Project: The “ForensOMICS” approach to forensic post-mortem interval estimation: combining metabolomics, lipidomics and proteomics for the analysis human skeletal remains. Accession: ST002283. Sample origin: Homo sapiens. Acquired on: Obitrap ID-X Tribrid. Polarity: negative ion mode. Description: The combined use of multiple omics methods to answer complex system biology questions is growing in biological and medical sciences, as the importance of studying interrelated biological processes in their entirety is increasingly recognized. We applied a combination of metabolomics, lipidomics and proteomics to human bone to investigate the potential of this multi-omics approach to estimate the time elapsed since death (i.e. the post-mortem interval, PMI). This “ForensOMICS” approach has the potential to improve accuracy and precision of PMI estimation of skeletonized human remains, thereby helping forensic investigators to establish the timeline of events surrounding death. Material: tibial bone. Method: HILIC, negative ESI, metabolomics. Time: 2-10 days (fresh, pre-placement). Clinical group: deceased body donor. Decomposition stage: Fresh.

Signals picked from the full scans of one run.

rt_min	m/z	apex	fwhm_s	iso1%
8.50	668.581	3.5e4	4	-
8.50	876.623	3.5e4	5	-
8.50	495.360	3.0e4	20	-
8.50	895.643	2.9e4	9	-
8.51	1034.722	1.4e5	10	70
8.51	519.389	8.1e4	74	-
8.51	956.708	7.9e4	30	94
8.51	993.698	4.3e4	16	-
8.51	813.609	4.1e4	6	-
8.51	974.677	3.3e4	4	-
8.51	926.727	3.0e4	6	-
8.52	637.502	1.5e5	6	46
8.52	1003.704	1.1e5	49	-
8.52	757.559	7.0e4	6	60
8.52	1073.746	5.0e4	24	-
8.52	1028.707	4.7e4	44	-
8.52	847.665	3.4e4	5	-
8.52	1049.699	3.1e4	4	-
8.53	913.692	1.3e5	14	-
8.53	653.582	1.3e5	5	40
8.53	1029.719	1.1e5	52	-
8.53	733.551	8.5e4	11	49
8.53	911.677	6.6e4	8	-
8.53	446.261	4.0e4	71	-
8.53	1102.711	3.9e4	5	-
8.53	819.596	3.5e4	12	-
8.53	938.630	3.3e4	9	-
8.53	877.552	3.0e4	13	-
8.54	1048.734	7.6e4	19	-
8.54	834.654	3.7e4	22	-
8.55	680.509	1.5e5	7	-
8.55	741.565	9.9e4	9	56
8.55	1002.702	6.5e4	6	-
8.55	1057.753	4.3e4	16	-
8.56	800.623	1.5e5	5	67
8.56	917.706	1.1e5	5	53
8.56	790.403	4.3e4	25	-
8.57	440.887	1.5e5	33	-
8.57	674.462	9.8e4	5	41
8.57	933.736	8.2e4	11	62
8.57	1012.712	7.2e4	25	-
8.57	909.661	6.2e4	14	82
8.57	1055.736	4.3e4	26	-
8.57	676.517	4.0e4	5	-
8.58	564.533	1.2e5	4	35
8.58	943.723	9.1e4	6	59
8.58	873.629	6.9e4	2	-
8.58	1176.080	5.9e4	3	110
8.58	1033.758	4.9e4	7	-
8.58	783.575	3.3e4	5	-
8.58	905.668	3.1e4	11	-
8.59	955.704	1.2e5	32	-
8.59	704.546	8.2e4	8	-
8.59	960.756	7.0e4	23	-
8.59	614.829	4.4e4	3	-
8.59	644.460	4.1e4	4	-
8.59	912.681	4.0e4	10	-
8.59	606.296	3.6e4	3	-
8.60	852.654	1.2e5	6	64
8.60	706.529	6.6e4	6	-
8.60	712.836	3.6e4	11	-
8.60	718.565	3.5e4	5	-
8.61	599.326	4.3e4	46	-
8.61	954.693	3.9e4	13	-
8.61	709.531	3.7e4	7	-
8.61	1103.702	3.4e4	19	-
8.61	646.459	3.4e4	5	-
8.62	925.656	7.7e4	8	56
8.62	811.568	6.8e4	12	53
8.62	882.629	5.1e4	11	71
8.62	492.897	3.1e4	24	-
8.62	611.381	3.0e4	20	-
8.63	1011.709	1.0e5	32	-
8.63	881.626	5.6e4	5	-
8.63	687.429	5.6e4	29	-
8.63	735.549	4.6e4	7	-
8.63	974.615	4.0e4	4	-
8.63	700.444	4.0e4	30	-
8.64	1033.712	1.4e5	16	-
8.64	1030.723	7.6e4	21	-
8.64	759.613	6.2e4	10	68
8.64	760.576	5.6e4	16	-
8.64	783.632	4.6e4	10	-
8.64	477.342	4.5e4	29	-
8.64	1047.618	4.4e4	6	61
8.64	833.622	3.5e4	5	-
8.65	979.629	1.2e5	5	46
8.65	1031.734	1.1e5	45	-
8.65	826.639	9.9e4	5	62
8.65	849.667	8.3e4	4	52
8.65	855.610	6.6e4	7	53
8.65	1127.715	5.5e4	28	57
8.65	958.707	4.8e4	12	-
8.65	583.213	3.7e4	55	-
8.65	907.645	3.7e4	27	-
8.65	730.557	3.4e4	7	-
8.66	751.607	1.2e5	5	49
8.66	973.612	5.2e4	5	-
8.66	746.591	4.1e4	11	-
8.66	834.630	3.6e4	3	-
